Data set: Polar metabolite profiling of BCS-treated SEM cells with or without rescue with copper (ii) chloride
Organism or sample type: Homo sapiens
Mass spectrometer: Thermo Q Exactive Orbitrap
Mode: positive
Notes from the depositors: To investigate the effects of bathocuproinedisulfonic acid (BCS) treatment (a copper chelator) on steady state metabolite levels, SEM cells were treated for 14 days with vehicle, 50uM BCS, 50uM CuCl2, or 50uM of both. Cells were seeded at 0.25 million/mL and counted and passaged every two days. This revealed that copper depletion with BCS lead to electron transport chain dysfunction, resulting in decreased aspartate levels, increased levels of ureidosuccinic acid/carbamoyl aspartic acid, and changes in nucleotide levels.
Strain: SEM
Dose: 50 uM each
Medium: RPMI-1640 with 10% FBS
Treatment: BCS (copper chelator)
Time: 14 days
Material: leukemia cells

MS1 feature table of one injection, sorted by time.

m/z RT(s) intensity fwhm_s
170.060 390 8.8e4 15
198.149 390 8.1e4 36
185.117 390 7.8e4 46
221.092 390 7.4e4 35
123.117 390 7.0e4 52
189.087 391 6.2e5 22
157.071 391 2.5e5 24
254.108 391 1.3e5 59
168.069 391 9.3e4 44
115.123 391 7.7e4 46
111.059 391 7.5e4 18
260.113 393 2.2e5 31
172.067 393 8.2e4 18
87.044 393 7.4e4 21
156.067 394 2.9e5 13
398.113 394 1.1e5 19
386.162 394 9.4e4 53
169.122 394 7.6e4 55
444.378 396 4.3e5 109
721.502 396 3.7e5 69
461.358 396 2.5e5 72
518.256 396 1.6e5 90
457.303 396 9.3e4 28
412.388 396 7.4e4 21
435.218 396 7.2e4 52
385.008 397 1.0e5 47
308.117 399 1.4e5 13
217.082 400 7.3e5 16
199.071 400 1.3e5 22
441.003 400 1.2e5 58
396.996 400 9.8e4 52
235.154 400 7.4e4 44
223.064 400 6.5e4 12
630.045 402 7.0e5 50
161.092 402 6.8e5 6
143.082 402 6.4e5 6
173.092 402 5.4e5 7
450.932 402 3.0e5 12
137.071 402 2.9e5 6
157.097 402 2.8e5 7
178.123 402 2.4e5 19
187.180 402 2.2e5 57
513.085 402 2.2e5 7
170.117 402 2.2e5 38
440.941 402 1.9e5 49
215.139 402 1.6e5 84
449.336 402 1.5e5 121
838.904 402 1.5e5 44
313.102 402 1.4e5 18
466.906 402 1.3e5 33
186.124 402 1.2e5 30
188.128 402 1.1e5 156
784.953 402 1.0e5 25
204.134 402 1.0e5 18
146.118 402 8.8e4 33
159.113 402 7.9e4 37
125.107 402 7.8e4 9
199.108 402 7.4e4 16
257.149 402 7.1e4 18
101.071 402 6.8e4 28
189.993 405 1.1e5 38
90.091 406 4.1e5 13
375.006 406 2.9e5 33
111.055 406 1.9e5 34
391.002 406 1.4e5 58
123.040 406 6.6e4 9
337.013 406 6.5e4 12
304.050 408 3.7e5 44
134.081 408 3.1e5 21
372.991 408 2.9e5 37
193.118 408 1.1e5 12
218.066 408 6.6e4 16
782.955 409 2.3e5 27
462.986 409 1.1e5 34
540.965 409 8.8e4 31
438.058 409 7.9e4 22
166.107 409 7.4e4 13
247.128 409 6.5e4 7
359.012 410 5.9e5 28
173.165 410 3.3e5 15
804.938 410 2.6e5 31
374.986 410 9.0e4 27
750.981 410 8.8e4 16
124.024 410 8.3e4 12
150.076 410 8.2e4 21
162.009 410 8.2e4 22
113.107 412 3.7e5 19
148.097 413 2.7e5 25
212.103 413 1.4e5 28
820.913 413 1.1e5 31
305.058 413 7.9e4 33
129.102 415 5.9e5 117
235.080 415 9.1e4 50
320.045 415 6.9e4 16
345.086 416 4.6e5 13
481.112 416 1.0e5 18
420.034 416 9.9e4 25
415.079 416 9.4e4 22
202.017 416 8.3e4 21
265.138 416 6.5e4 9
130.086 418 2.2e5 34
140.002 418 2.0e5 33
224.039 418 1.1e5 12
154.134 418 1.0e5 33
441.269 418 9.8e4 47
127.073 418 8.7e4 22
181.028 419 3.7e5 22
408.970 419 2.7e5 21
772.964 419 2.1e5 16
386.988 419 1.6e5 21
516.037 419 7.8e4 16
165.051 421 7.3e5 30
196.004 421 1.7e5 25
142.035 421 1.5e5 21
302.243 421 1.0e5 59
424.944 421 9.4e4 22
788.939 421 8.7e4 12
129.066 422 4.9e5 15
183.061 422 1.2e5 33
166.098 422 1.0e5 9
206.077 422 7.0e4 13
241.080 424 3.3e5 10
230.113 424 2.6e5 16
198.087 424 2.2e5 10
116.106 424 1.0e5 49
404.959 425 7.6e5 7
216.086 425 4.1e5 10
143.045 425 4.0e5 7
213.087 425 3.4e5 9
754.978 425 3.3e5 6
84.044 425 3.1e5 22
784.953 425 2.9e5 9
287.087 425 2.3e5 10
198.076 425 1.9e5 13
433.137 425 1.9e5 7
413.007 425 1.9e5 6
303.071 425 1.4e5 6
208.064 425 1.3e5 6
703.022 425 1.2e5 6
806.935 425 1.2e5 15
114.055 425 7.3e4 25
182.048 427 8.3e5 7
214.071 427 8.1e5 10
229.082 427 7.9e5 9
187.071 427 7.5e5 12
199.060 427 6.3e5 9
176.038 427 6.3e5 7
184.060 427 6.2e5 9
174.040 427 5.8e5 10
190.071 427 5.8e5 9
167.081 427 5.3e5 9
217.071 427 5.2e5 10
204.087 427 5.1e5 9
273.072 427 5.0e5 9
244.081 427 4.8e5 12
261.144 427 4.7e5 10
172.060 427 4.7e5 13
653.100 427 4.6e5 7
255.097 427 4.4e5 10
252.108 427 4.0e5 9
258.097 427 4.0e5 9
259.092 427 3.9e5 9
205.082 427 3.9e5 7
158.027 427 3.9e5 7
229.118 427 3.8e5 9
227.066 427 3.8e5 9
141.066 427 3.6e5 10
222.097 427 3.4e5 12
331.065 427 3.4e5 9
153.066 427 3.2e5 12
226.071 427 3.2e5 10
348.993 427 3.2e5 9
208.118 427 3.2e5 9
200.055 427 3.0e5 10
245.066 427 3.0e5 9
185.056 427 2.7e5 7
186.076 427 2.7e5 10
289.102 427 2.6e5 9
168.065 427 2.6e5 10
265.032 427 2.5e5 10
124.063 427 2.4e5 9
285.058 427 2.4e5 9
162.076 427 2.3e5 9
245.113 427 2.3e5 9
144.066 427 2.2e5 9
228.098 427 2.2e5 12
196.060 427 2.1e5 10
391.025 427 2.1e5 7
394.021 427 2.1e5 7
225.087 427 2.1e5 9
126.055 427 2.0e5 15
231.061 427 2.0e5 7
732.998 427 2.0e5 6
278.086 427 1.9e5 7
169.061 427 1.9e5 9
192.050 427 1.9e5 9
125.035 427 1.8e5 7
131.034 427 1.8e5 7
600.073 427 1.7e5 7
353.043 427 1.7e5 6
